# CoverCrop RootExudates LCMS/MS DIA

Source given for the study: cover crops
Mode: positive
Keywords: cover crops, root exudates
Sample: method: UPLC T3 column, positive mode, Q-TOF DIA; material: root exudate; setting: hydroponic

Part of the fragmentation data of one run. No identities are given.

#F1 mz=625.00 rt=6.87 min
> 121.029(52)
> 149.023(452)
> 150.028(37)
> 189.055(115)
> 207.065(373)
> 208.069(29)
> 247.058(30)
> 265.108(299)
> 266.111(48)
> 274.275(80)
> 287.089(35)
> 297.040(180)
> 298.043(31)
> 305.100(50)
> 355.081(135)
> 413.123(77)
> 453.116(264)
> 454.119(63)
> 511.158(999)
> 512.162(246)
> 513.167(33)
> 527.131(31)

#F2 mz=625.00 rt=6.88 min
> 121.029(61)
> 149.024(562)
> 150.027(35)
> 189.055(144)
> 207.065(396)
> 208.069(35)
> 247.058(28)
> 265.108(279)
> 266.111(44)
> 274.274(74)
> 287.089(32)
> 297.040(231)
> 298.043(40)
> 305.100(43)
> 355.082(178)
> 356.085(36)
> 413.123(105)
> 453.116(314)
> 454.119(82)
> 511.158(999)
> 512.162(225)
> 513.166(36)

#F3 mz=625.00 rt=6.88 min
> 121.029(81)
> 149.023(739)
> 150.027(52)
> 189.055(187)
> 207.065(450)
> 208.068(39)
> 229.048(33)
> 265.108(273)
> 266.111(43)
> 274.275(62)
> 297.040(297)
> 298.043(54)
> 305.100(40)
> 355.082(227)
> 356.085(49)
> 413.123(137)
> 414.127(31)
> 453.115(464)
> 454.119(82)
> 511.157(999)
> 512.162(240)
> 513.165(40)

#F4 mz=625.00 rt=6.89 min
> 121.029(102)
> 149.023(912)
> 150.028(64)
> 189.055(229)
> 207.066(526)
> 208.069(46)
> 229.048(45)
> 265.107(263)
> 266.111(40)
> 274.274(45)
> 297.040(466)
> 298.043(62)
> 305.100(39)
> 355.082(290)
> 356.085(63)
> 413.124(178)
> 414.127(42)
> 425.157(43)
> 453.116(766)
> 454.120(157)
> 511.158(999)
> 512.161(224)

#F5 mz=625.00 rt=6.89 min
> 121.029(114)
> 149.023(999)
> 150.027(62)
> 189.055(243)
> 207.065(566)
> 208.068(49)
> 229.048(52)
> 265.108(241)
> 297.040(424)
> 298.044(76)
> 305.100(40)
> 355.082(332)
> 356.086(68)
> 413.124(209)
> 414.128(48)
> 425.158(49)
> 453.116(967)
> 454.120(207)
> 469.083(37)
> 475.098(38)
> 511.158(835)
> 512.161(191)

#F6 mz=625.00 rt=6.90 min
> 121.029(101)
> 149.023(926)
> 150.027(55)
> 189.055(198)
> 207.066(443)
> 208.069(57)
> 229.048(45)
> 265.107(220)
> 297.040(367)
> 298.043(60)
> 305.100(44)
> 355.082(288)
> 356.085(58)
> 413.123(179)
> 414.127(42)
> 425.158(44)
> 453.115(999)
> 454.119(204)
> 469.083(33)
> 475.098(38)
> 511.157(589)
> 512.161(135)

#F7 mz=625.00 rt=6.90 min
> 121.029(95)
> 149.023(999)
> 150.028(79)
> 189.055(172)
> 207.066(549)
> 208.069(70)
> 229.048(42)
> 247.058(44)
> 265.107(285)
> 266.111(43)
> 297.040(328)
> 298.043(54)
> 305.100(68)
> 355.082(261)
> 356.085(49)
> 413.123(163)
> 425.157(47)
> 453.116(618)
> 454.119(159)
> 475.097(40)
> 511.158(828)
> 512.161(181)

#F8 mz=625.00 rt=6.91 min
> 121.029(73)
> 149.024(775)
> 150.027(53)
> 189.055(119)
> 207.066(520)
> 208.069(66)
> 247.058(50)
> 265.108(295)
> 266.111(44)
> 287.090(34)
> 297.040(215)
> 298.043(35)
> 305.100(76)
> 355.082(180)
> 356.086(36)
> 413.124(115)
> 425.158(44)
> 453.116(481)
> 454.119(116)
> 511.157(999)
> 512.162(225)
> 527.132(36)

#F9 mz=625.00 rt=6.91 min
> 121.029(63)
> 149.024(617)
> 150.028(37)
> 189.055(95)
> 207.066(456)
> 208.069(60)
> 247.058(47)
> 265.107(268)
> 266.111(42)
> 287.090(32)
> 297.040(166)
> 298.043(28)
> 305.100(70)
> 355.081(137)
> 413.123(88)
> 425.157(41)
> 453.116(408)
> 454.119(94)
> 511.157(999)
> 512.162(232)
> 513.163(41)
> 527.131(32)

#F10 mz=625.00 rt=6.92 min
> 121.029(79)
> 149.024(562)
> 150.027(40)
> 189.055(110)
> 207.066(444)
> 208.069(56)
> 229.048(31)
> 247.058(40)
> 265.108(255)
> 266.111(39)
> 297.040(198)
> 298.044(32)
> 305.100(60)
> 327.142(38)
> 355.081(158)
> 413.123(101)
> 425.157(38)
> 453.116(468)
> 454.119(115)
> 475.098(33)
> 511.157(999)
> 512.161(214)

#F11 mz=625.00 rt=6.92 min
> 121.029(106)
> 149.023(698)
> 150.027(44)
> 189.055(154)
> 207.066(484)
> 208.069(60)
> 229.048(48)
> 265.107(260)
> 266.111(38)
> 297.040(284)
> 298.044(47)
> 305.100(53)
> 327.142(52)
> 355.082(226)
> 356.085(45)
> 413.124(146)
> 425.158(39)
> 453.116(653)
> 454.119(167)
> 475.098(46)
> 511.157(999)
> 512.161(207)

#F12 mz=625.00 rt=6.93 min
> 121.029(152)
> 149.023(999)
> 150.028(66)
> 189.055(223)
> 207.066(555)
> 208.069(67)
> 229.048(69)
> 265.107(283)
> 297.040(408)
> 298.043(66)
> 305.100(45)
> 327.142(68)
> 339.157(93)
> 355.082(334)
> 356.086(64)
> 413.123(206)
> 414.127(45)
> 453.116(923)
> 454.119(248)
> 475.098(73)
> 511.158(566)
> 512.161(143)

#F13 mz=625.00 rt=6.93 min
> 121.029(158)
> 149.024(845)
> 150.027(74)
> 189.055(217)
> 207.066(490)
> 208.069(58)
> 229.048(75)
> 265.107(230)
> 297.040(409)
> 298.043(67)
> 327.142(54)
> 339.157(145)
> 355.081(334)
> 356.085(64)
> 413.123(216)
> 414.127(48)
> 453.116(999)
> 453.331(44)
> 454.119(266)
> 475.098(79)
> 511.158(324)
> 512.161(82)

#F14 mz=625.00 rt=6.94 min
> 121.029(147)
> 149.024(817)
> 150.027(68)
> 189.055(203)
> 207.066(464)
> 208.069(54)
> 229.048(81)
> 265.107(206)
> 297.040(382)
> 298.044(63)
> 339.157(187)
> 355.081(323)
> 356.085(60)
> 413.123(205)
> 414.127(47)
> 453.116(999)
> 453.331(41)
> 454.119(251)
> 455.121(40)
> 475.098(83)
> 511.158(173)
> 512.161(43)

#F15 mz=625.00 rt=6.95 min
> 121.028(156)
> 149.023(864)
> 150.027(74)
> 189.055(200)
> 207.065(462)
> 208.068(56)
> 229.048(101)
> 237.076(65)
> 265.107(203)
> 297.039(389)
> 298.042(63)
> 339.156(147)
> 355.081(316)
> 356.084(61)
> 402.336(68)
> 413.123(216)
> 425.157(76)
> 453.115(999)
> 454.118(240)
> 461.142(49)
> 475.097(95)
> 511.157(71)

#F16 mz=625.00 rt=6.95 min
> 121.028(152)
> 149.023(830)
> 150.027(71)
> 189.055(187)
> 207.065(462)
> 208.068(54)
> 229.047(89)
> 237.075(72)
> 265.107(187)
> 297.039(366)
> 298.043(58)
> 339.157(79)
> 355.081(304)
> 356.085(59)
> 402.336(54)
> 413.123(200)
> 414.126(46)
> 425.157(134)
> 453.115(999)
> 454.118(235)
> 461.141(53)
> 475.097(89)

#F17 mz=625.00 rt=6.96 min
> 121.028(148)
> 149.023(831)
> 150.027(67)
> 189.055(185)
> 207.065(477)
> 208.068(54)
> 229.047(97)
> 237.076(66)
> 265.107(199)
> 297.039(349)
> 298.042(53)
> 339.157(53)
> 355.081(295)
> 356.084(53)
> 413.123(201)
> 414.126(43)
> 425.157(230)
> 426.160(51)
> 453.115(999)
> 454.118(230)
> 461.141(62)
> 475.097(92)

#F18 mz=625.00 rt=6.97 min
> 121.028(145)
> 149.023(851)
> 150.026(68)
> 189.055(179)
> 207.065(507)
> 208.069(62)
> 225.196(77)
> 229.047(113)
> 237.076(53)
> 265.107(226)
> 297.039(326)
> 339.157(77)
> 355.081(292)
> 356.085(52)
> 413.123(203)
> 425.157(361)
> 426.160(76)
> 453.115(999)
> 454.119(219)
> 461.142(70)
> 475.097(94)
> 555.183(52)

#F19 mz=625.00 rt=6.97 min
> 84.081(111)
> 100.112(125)
> 121.029(161)
> 149.023(999)
> 189.055(201)
> 207.065(657)
> 225.196(228)
> 229.048(182)
> 265.107(335)
> 284.237(87)
> 297.039(343)
> 339.156(215)
> 355.081(310)
> 413.123(234)
> 425.157(602)
> 426.160(134)
> 453.115(991)
> 454.118(218)
> 461.141(111)
> 466.245(134)
> 475.097(103)
> 555.184(93)

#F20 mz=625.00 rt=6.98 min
> 84.081(232)
> 100.112(278)
> 121.028(150)
> 143.118(193)
> 149.023(999)
> 189.055(197)
> 207.065(816)
> 225.196(565)
> 229.048(278)
> 265.107(433)
> 284.237(147)
> 297.039(282)
> 339.156(539)
> 355.081(297)
> 413.123(253)
> 425.157(756)
> 426.160(166)
> 453.115(762)
> 454.118(164)
> 461.141(151)
> 466.246(262)
> 555.184(156)

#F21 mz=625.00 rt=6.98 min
> 84.081(329)
> 100.112(440)
> 143.118(331)
> 149.023(999)
> 172.075(200)
> 207.065(998)
> 225.196(940)
> 229.048(415)
> 265.107(590)
> 272.237(182)
> 284.237(225)
> 297.039(221)
> 299.173(233)
> 339.157(930)
> 340.160(182)
> 355.081(271)
> 413.123(309)
> 425.157(735)
> 453.115(506)
> 461.142(231)
> 466.246(364)
> 555.183(263)

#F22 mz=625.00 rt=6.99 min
> 84.082(253)
> 100.112(475)
> 143.118(313)
> 149.023(916)
> 172.075(379)
> 207.065(999)
> 225.197(947)
> 229.048(459)
> 265.107(692)
> 284.237(251)
> 299.173(315)
> 322.142(262)
> 339.157(930)
> 355.081(272)
> 413.122(338)
> 425.157(461)
> 453.115(272)
> 461.142(235)
> 466.244(240)
> 511.127(256)
> 555.183(302)
> 599.210(192)

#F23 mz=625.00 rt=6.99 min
> 100.112(334)
> 143.118(233)
> 149.023(876)
> 172.076(506)
> 189.055(178)
> 207.065(999)
> 225.196(642)
> 229.048(452)
> 265.107(725)
> 272.238(188)
> 282.149(185)
> 284.237(245)
> 299.173(305)
> 322.141(346)
> 339.156(648)
> 355.081(338)
> 413.123(425)
> 425.157(309)
> 461.142(218)
> 511.125(309)
> 555.184(304)
> 599.210(212)

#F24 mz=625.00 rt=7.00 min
> 100.112(213)
> 149.023(800)
> 172.075(440)
> 189.055(195)
> 207.065(999)
> 225.196(378)
> 229.048(392)
> 265.107(785)
> 272.238(165)
> 284.237(216)
> 297.040(168)
> 299.173(208)
> 322.142(314)
> 339.157(347)
> 355.081(354)
> 413.123(545)
> 425.158(286)
> 461.141(182)
> 511.127(330)
> 555.183(271)
> 587.174(189)
> 599.208(225)

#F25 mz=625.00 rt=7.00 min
> 149.023(774)
> 172.076(302)
> 189.055(183)
> 207.065(999)
> 225.197(159)
> 229.048(354)
> 265.107(796)
> 272.238(140)
> 284.237(198)
> 297.039(175)
> 322.141(212)
> 339.156(140)
> 355.081(353)
> 413.123(610)
> 425.158(304)
> 445.184(190)
> 461.143(146)
> 511.126(194)
> 555.184(214)
> 579.371(156)
> 587.176(232)
> 599.209(207)

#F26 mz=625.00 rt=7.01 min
> 149.023(775)
> 172.076(174)
> 189.056(185)
> 207.065(999)
> 229.048(350)
> 265.107(793)
> 272.239(145)
> 284.237(181)
> 297.039(146)
> 322.142(119)
> 355.081(339)
> 413.123(687)
> 414.127(140)
> 425.158(359)
> 445.184(195)
> 461.143(132)
> 511.157(138)
> 555.183(206)
> 579.371(162)
> 587.176(254)
> 591.169(125)
> 599.209(254)

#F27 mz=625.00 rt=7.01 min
> 149.023(760)
> 189.055(167)
> 207.066(999)
> 229.048(319)
> 265.108(769)
> 272.238(131)
> 284.238(196)
> 286.252(125)
> 297.039(125)
> 355.081(286)
> 413.123(633)
> 414.128(133)
> 425.158(409)
> 445.184(170)
> 461.145(116)
> 502.205(119)
> 511.153(250)
> 555.184(183)
> 579.370(186)
> 587.176(227)
> 591.168(132)
> 599.210(299)

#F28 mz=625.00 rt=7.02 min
> 149.024(788)
> 189.056(174)
> 207.065(999)
> 229.048(317)
> 265.107(751)
> 272.238(146)
> 284.237(215)
> 286.253(151)
> 297.039(118)
> 355.081(232)
> 413.123(530)
> 425.157(427)
> 461.144(137)
> 485.237(127)
> 488.257(143)
> 502.204(120)
> 511.156(351)
> 555.183(161)
> 579.371(218)
> 587.176(171)
> 591.168(147)
> 599.210(395)

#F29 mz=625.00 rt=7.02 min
> 149.023(750)
> 189.055(155)
> 207.065(999)
> 229.048(291)
> 265.107(723)
> 272.238(143)
> 284.238(198)
> 286.253(155)
> 355.082(201)
> 413.123(416)
> 425.158(376)
> 461.145(133)
> 485.239(161)
> 488.258(315)
> 488.761(142)
> 511.156(439)
> 519.184(125)
> 555.184(156)
> 579.371(245)
> 587.177(127)
> 591.168(153)
> 599.210(455)

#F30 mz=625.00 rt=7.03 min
> 116.070(193)
> 149.023(795)
> 189.055(172)
> 207.066(999)
> 229.048(301)
> 265.107(705)
> 270.241(272)
> 272.239(170)
> 284.237(208)
> 286.253(154)
> 355.082(224)
> 413.123(432)
> 425.158(289)
> 485.240(152)
> 488.258(506)
> 488.761(240)
> 511.155(535)
> 579.370(235)
> 591.170(156)
> 599.210(493)
> 600.214(153)
> 602.347(142)

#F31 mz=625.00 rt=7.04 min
> 116.071(332)
> 149.023(726)
> 189.055(157)
> 207.065(999)
> 229.048(336)
> 265.108(680)
> 270.242(480)
> 272.238(150)
> 284.238(178)
> 309.131(153)
> 330.264(223)
> 355.081(209)
> 413.123(490)
> 425.157(167)
> 488.259(550)
> 488.761(263)
> 511.154(468)
> 579.371(213)
> 591.170(150)
> 599.210(496)
> 600.214(139)
> 602.347(155)

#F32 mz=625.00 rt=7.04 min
> 116.070(377)
> 149.023(707)
> 189.055(176)
> 207.065(999)
> 229.048(368)
> 265.107(648)
> 270.242(583)
> 272.238(142)
> 284.237(172)
> 286.252(126)
> 309.131(160)
> 330.264(264)
> 355.081(271)
> 413.122(572)
> 488.259(414)
> 488.761(193)
> 511.152(404)
> 579.370(192)
> 591.169(133)
> 599.209(480)
> 600.213(134)
> 602.347(132)

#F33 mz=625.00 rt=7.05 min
> 116.071(334)
> 149.024(731)
> 189.055(162)
> 207.065(999)
> 229.048(359)
> 265.107(705)
> 270.242(508)
> 272.238(130)
> 284.237(164)
> 286.253(127)
> 309.132(148)
> 330.264(232)
> 355.081(272)
> 413.123(608)
> 488.258(292)
> 488.759(129)
> 511.150(339)
> 579.370(162)
> 587.175(149)
> 591.169(133)
> 599.209(478)
> 600.214(142)

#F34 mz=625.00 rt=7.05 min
> 116.070(222)
> 149.023(739)
> 189.055(152)
> 207.065(999)
> 229.048(330)
> 265.107(710)
> 270.242(375)
> 272.238(142)
> 284.237(180)
> 286.252(116)
> 330.263(159)
> 355.081(266)
> 413.123(548)
> 429.189(159)
> 488.258(153)
> 511.150(301)
> 579.370(143)
> 587.176(169)
> 591.169(142)
> 599.210(482)
> 600.213(128)
> 609.157(132)

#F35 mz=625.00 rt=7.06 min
> 116.070(132)
> 149.024(735)
> 189.055(151)
> 201.047(128)
> 207.066(999)
> 229.048(291)
> 240.233(277)
> 265.107(799)
> 270.242(220)
> 272.238(142)
> 279.093(127)
> 284.238(177)
> 286.252(140)
> 355.081(222)
> 413.122(454)
> 429.188(211)
> 509.141(150)
> 511.153(322)
> 587.177(160)
> 591.169(130)
> 599.210(470)
> 609.159(147)

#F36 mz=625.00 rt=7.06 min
> 149.023(765)
> 189.055(141)
> 207.065(999)
> 229.048(254)
> 240.233(839)
> 241.236(139)
> 265.107(963)
> 266.110(128)
> 272.237(149)
> 279.094(129)
> 284.237(200)
> 286.253(143)
> 339.156(134)
> 355.082(157)
> 413.123(380)
> 429.188(219)
> 509.142(267)
> 511.156(489)
> 587.176(135)
> 599.210(480)
> 600.213(137)
> 609.157(136)

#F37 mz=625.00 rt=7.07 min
> 149.023(422)
> 189.055(88)
> 201.047(66)
> 207.065(580)
> 229.048(133)
> 240.232(999)
> 241.235(164)
> 265.107(672)
> 266.111(94)
> 272.237(76)
> 279.093(69)
> 284.237(106)
> 286.253(90)
> 339.157(165)
> 413.123(158)
> 429.189(97)
> 445.269(87)
> 509.141(220)
> 511.156(431)
> 512.161(104)
> 599.210(240)
> 611.173(82)

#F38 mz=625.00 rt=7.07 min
> 149.023(296)
> 189.055(57)
> 207.065(390)
> 229.048(79)
> 240.232(999)
> 241.236(166)
> 263.091(56)
> 265.107(553)
> 266.111(79)
> 284.237(67)
> 286.254(57)
> 339.157(168)
> 365.276(63)
> 413.123(79)
> 445.269(57)
> 509.142(240)
> 510.145(57)
> 510.270(47)
> 511.156(421)
> 512.161(104)
> 599.209(128)
> 611.174(52)

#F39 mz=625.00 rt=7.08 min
> 149.023(232)
> 189.055(48)
> 207.065(318)
> 229.048(60)
> 240.232(999)
> 241.235(166)
> 263.092(60)
> 265.107(497)
> 266.110(68)
> 284.237(50)
> 286.253(39)
> 339.156(163)
> 365.277(71)
> 413.123(55)
> 509.141(302)
> 510.144(70)
> 510.270(85)
> 510.773(46)
> 511.156(428)
> 512.160(109)
> 599.209(83)
> 611.173(37)

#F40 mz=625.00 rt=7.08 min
> 149.023(273)
> 189.055(61)
> 205.049(49)
> 207.065(340)
> 229.048(56)
> 240.232(999)
> 241.236(170)
> 263.091(93)
> 265.107(578)
> 266.110(81)
> 284.237(48)
> 286.253(43)
> 339.156(155)
> 365.277(80)
> 413.123(48)
> 509.141(463)
> 510.144(114)
> 510.270(144)
> 510.773(77)
> 511.156(483)
> 512.160(127)
> 599.209(77)

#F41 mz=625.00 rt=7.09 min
> 149.023(357)
> 189.055(71)
> 205.049(90)
> 207.065(429)
> 229.048(68)
> 240.232(999)
> 241.236(166)
> 263.091(154)
> 265.107(715)
> 266.110(97)
> 284.238(60)
> 286.253(57)
> 339.157(157)
> 365.277(80)
> 509.141(795)
> 510.145(200)
> 510.271(223)
> 510.773(120)
> 511.156(584)
> 512.160(145)
> 560.247(88)
> 599.210(88)

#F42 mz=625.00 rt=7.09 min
> 149.023(374)
> 189.055(73)
> 205.050(112)
> 207.065(430)
> 229.048(66)
> 240.232(670)
> 241.235(105)
> 263.092(205)
> 265.107(696)
> 266.111(100)
> 284.237(59)
> 286.253(58)
> 339.156(113)
> 509.141(999)
> 510.144(250)
> 510.271(199)
> 510.773(116)
> 511.156(506)
> 512.160(122)
> 529.261(57)
> 560.246(136)
> 599.210(83)

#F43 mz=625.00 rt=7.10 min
> 149.023(345)
> 189.055(61)
> 205.050(109)
> 207.065(380)
> 229.048(60)
> 240.232(335)
> 263.092(202)
> 265.107(584)
> 266.111(87)
> 284.237(59)
> 286.253(64)
> 309.131(60)
> 339.157(82)
> 425.157(74)
> 509.141(999)
> 510.145(248)
> 510.271(142)
> 510.773(74)
> 511.156(362)
> 512.159(87)
> 560.246(168)
> 599.209(71)

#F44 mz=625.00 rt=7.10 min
> 91.054(75)
> 149.023(371)
> 205.050(117)
> 207.065(399)
> 229.048(73)
> 240.232(174)
> 263.091(198)
> 265.107(577)
> 266.111(84)
> 284.238(67)
> 286.253(84)
> 309.132(96)
> 339.156(129)
> 425.158(116)
> 509.141(999)
> 510.145(252)
> 510.269(91)
> 511.155(333)
> 512.159(80)
> 560.246(227)
> 561.250(65)
> 599.210(79)

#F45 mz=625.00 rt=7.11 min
> 91.054(112)
> 149.023(464)
> 189.056(86)
> 205.050(120)
> 207.065(527)
> 229.047(121)
> 240.232(97)
> 263.091(203)
> 265.107(722)
> 266.111(107)
> 286.253(117)
> 309.132(130)
> 339.156(272)
> 425.158(147)
> 509.141(999)
> 510.145(244)
> 511.156(425)
> 512.160(110)
> 560.246(310)
> 561.250(93)
> 599.209(102)
> 623.396(87)

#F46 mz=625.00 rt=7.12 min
> 91.055(140)
> 149.023(615)
> 205.049(146)
> 207.065(757)
> 229.047(180)
> 263.092(225)
> 265.107(967)
> 266.110(141)
> 286.253(169)
> 309.131(162)
> 335.184(109)
> 339.156(559)
> 425.157(163)
> 451.099(129)
> 509.141(999)
> 510.145(235)
> 511.156(703)
> 512.160(163)
> 560.246(462)
> 561.250(140)
> 599.210(133)
> 623.396(132)

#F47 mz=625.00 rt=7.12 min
> 149.023(607)
> 205.050(134)
> 207.065(790)
> 229.048(208)
> 263.091(179)
> 265.107(999)
> 266.110(133)
> 286.253(149)
> 309.132(117)
> 335.184(120)
> 339.156(647)
> 340.160(134)
> 451.099(161)
> 509.141(725)
> 510.145(176)
> 511.157(825)
> 512.160(196)
> 519.183(112)
> 560.246(431)
> 561.251(142)
> 599.211(118)
> 623.395(126)

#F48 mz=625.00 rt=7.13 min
> 149.023(608)
> 189.055(112)
> 205.049(119)
> 207.065(827)
> 229.047(222)
> 263.092(163)
> 265.107(999)
> 266.110(136)
> 286.253(139)
> 335.184(99)
> 339.157(583)
> 340.160(111)
> 451.100(164)
> 509.141(643)
> 510.145(151)
> 511.156(903)
> 512.161(233)
> 519.183(124)
> 560.245(412)
> 561.252(136)
> 599.210(102)
> 623.397(124)

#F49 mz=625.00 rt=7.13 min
> 149.023(610)
> 189.055(101)
> 205.049(111)
> 207.065(819)
> 229.047(227)
> 263.092(177)
> 265.107(999)
> 266.110(147)
> 286.253(129)
> 311.147(90)
> 339.157(421)
> 451.099(160)
> 509.142(679)
> 510.145(167)
> 511.157(898)
> 512.160(219)
> 519.184(144)
> 532.285(208)
> 532.786(96)
> 560.247(413)
> 561.251(130)
> 623.397(111)

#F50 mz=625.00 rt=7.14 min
> 149.023(611)
> 205.050(119)
> 207.065(866)
> 229.047(260)
> 263.091(165)
> 265.107(999)
> 266.110(139)
> 286.252(139)
> 311.146(138)
> 339.157(259)
> 425.157(109)
> 451.100(150)
> 509.141(714)
> 510.145(178)
> 511.156(841)
> 512.160(201)
> 519.183(184)
> 529.263(124)
> 532.284(370)
> 532.785(184)
> 560.246(418)
> 561.251(131)

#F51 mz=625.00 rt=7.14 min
> 149.023(636)
> 189.055(119)
> 207.065(914)
> 229.047(289)
> 263.092(164)
> 265.107(999)
> 266.111(143)
> 286.252(135)
> 311.146(179)
> 339.156(153)
> 425.157(188)
> 509.141(699)
> 510.145(171)
> 511.156(771)
> 512.160(180)
> 519.183(253)
> 529.265(130)
> 532.284(478)
> 532.786(239)
> 560.246(400)
> 561.251(120)
> 569.198(156)

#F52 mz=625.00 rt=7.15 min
> 149.023(642)
> 189.055(118)
> 207.065(916)
> 229.047(315)
> 263.092(143)
> 265.107(999)
> 266.110(138)
> 286.253(156)
> 311.147(187)
> 339.157(109)
> 425.158(239)
> 509.142(594)
> 510.145(134)
> 511.157(669)
> 512.161(150)
> 519.183(320)
> 529.266(121)
> 532.284(456)
> 532.786(241)
> 560.247(346)
> 561.250(109)
> 569.198(337)

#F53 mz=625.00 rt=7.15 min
> 149.023(673)
> 189.055(106)
> 207.065(922)
> 208.070(103)
> 229.048(320)
> 265.107(999)
> 266.111(135)
> 284.237(106)
> 286.253(161)
> 311.147(180)
> 339.156(146)
> 425.158(266)
> 509.141(447)
> 511.157(619)
> 512.160(145)
> 519.183(392)
> 532.284(365)
> 532.786(170)
> 560.247(313)
> 569.198(612)
> 570.201(166)
> 573.289(113)

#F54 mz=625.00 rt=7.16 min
> 149.024(662)
> 201.047(111)
> 207.065(910)
> 229.048(284)
> 247.059(113)
> 265.107(999)
> 266.111(148)
> 286.253(186)
> 298.253(114)
> 311.147(136)
> 339.157(216)
> 425.158(234)
> 509.142(315)
> 511.158(644)
> 512.161(138)
> 519.184(470)
> 520.187(111)
> 532.285(213)
> 560.247(267)
> 569.199(818)
> 570.202(222)
> 573.289(127)

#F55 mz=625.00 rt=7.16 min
> 149.023(652)
> 189.056(122)
> 207.065(912)
> 229.048(326)
> 247.058(114)
> 265.107(999)
> 266.111(146)
> 284.237(114)
> 286.253(179)
> 298.253(115)
> 339.157(281)
> 425.158(201)
> 461.142(134)
> 475.193(112)
> 509.142(283)
> 511.157(631)
> 512.160(148)
> 519.184(528)
> 560.247(237)
> 569.199(801)
> 570.202(222)
> 573.288(132)

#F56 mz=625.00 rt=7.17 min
> 149.023(652)
> 189.056(127)
> 207.065(939)
> 229.048(348)
> 247.059(116)
> 265.107(999)
> 266.111(135)
> 286.253(201)
> 298.253(124)
> 323.149(124)
> 339.157(327)
> 353.158(169)
> 425.158(186)
> 461.143(141)
> 509.141(296)
> 511.157(632)
> 512.161(150)
> 519.184(630)
> 520.187(130)
> 560.247(255)
> 569.199(655)
> 570.202(172)

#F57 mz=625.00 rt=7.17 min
> 149.023(687)
> 189.056(129)
> 207.065(999)
> 229.048(384)
> 265.107(974)
> 266.111(132)
> 286.253(190)
> 298.253(146)
> 311.147(126)
> 323.149(144)
> 339.157(342)
> 353.157(338)
> 425.158(163)
> 461.142(133)
> 509.142(345)
> 511.157(619)
> 512.161(155)
> 519.184(731)
> 520.187(177)
> 560.246(269)
> 569.199(489)
> 570.203(127)

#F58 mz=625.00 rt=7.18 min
> 149.024(693)
> 189.056(132)
> 201.047(122)
> 207.065(999)
> 229.048(406)
> 265.107(911)
> 284.238(124)
> 286.253(206)
> 298.254(171)
> 311.147(171)
> 323.150(165)
> 339.157(342)
> 353.157(541)
> 425.159(169)
> 509.142(350)
> 511.157(566)
> 512.161(133)
> 519.184(824)
> 520.188(199)
> 554.298(231)
> 560.247(245)
> 569.199(375)

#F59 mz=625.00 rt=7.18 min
> 149.023(687)
> 207.065(999)
> 214.253(255)
> 229.048(426)
> 265.107(875)
> 286.253(220)
> 298.253(155)
> 311.147(201)
> 323.149(162)
> 339.157(270)
> 353.157(682)
> 425.157(147)
> 509.142(291)
> 511.157(442)
> 519.184(934)
> 520.187(192)
> 553.132(154)
> 554.298(455)
> 554.800(230)
> 560.248(233)
> 569.198(334)
> 573.290(150)

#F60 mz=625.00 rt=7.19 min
> 149.023(668)
> 207.065(999)
> 214.253(641)
> 229.048(403)
> 265.107(803)
> 286.253(232)
> 298.253(167)
> 311.146(193)
> 339.156(213)
> 353.157(723)
> 413.123(185)
> 425.157(175)
> 509.143(192)
> 511.157(401)
> 519.183(999)
> 520.187(246)
> 553.131(185)
> 554.297(643)
> 554.800(343)
> 560.247(177)
> 569.198(346)
> 573.289(214)

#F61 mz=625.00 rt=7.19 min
> 149.023(602)
> 207.065(872)
> 214.253(946)
> 229.048(337)
> 265.107(682)
> 286.253(224)
> 298.253(151)
> 311.147(160)
> 323.148(149)
> 331.151(153)
> 353.157(565)
> 402.336(225)
> 413.123(177)
> 425.158(162)
> 511.158(388)
> 519.183(999)
> 520.187(242)
> 553.132(178)
> 554.297(615)
> 554.799(330)
> 569.198(334)
> 573.288(209)

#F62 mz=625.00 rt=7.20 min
> 149.023(554)
> 207.065(765)
> 214.253(987)
> 215.256(149)
> 229.048(289)
> 265.107(601)
> 286.253(212)
> 298.254(145)
> 323.149(144)
> 331.152(150)
> 353.157(339)
> 402.336(267)
> 413.122(158)
> 425.158(168)
> 511.157(377)
> 519.183(999)
> 520.186(216)
> 553.133(140)
> 554.297(435)
> 554.798(223)
> 569.199(257)
> 573.288(139)

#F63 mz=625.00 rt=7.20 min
> 149.023(525)
> 201.047(119)
> 207.065(713)
> 214.253(856)
> 215.256(141)
> 229.048(258)
> 265.107(525)
> 286.253(212)
> 298.253(142)
> 323.149(145)
> 331.152(143)
> 353.157(196)
> 402.336(242)
> 413.123(140)
> 425.158(154)
> 511.157(466)
> 513.266(256)
> 519.184(999)
> 520.187(223)
> 554.298(249)
> 554.798(125)
> 569.199(200)
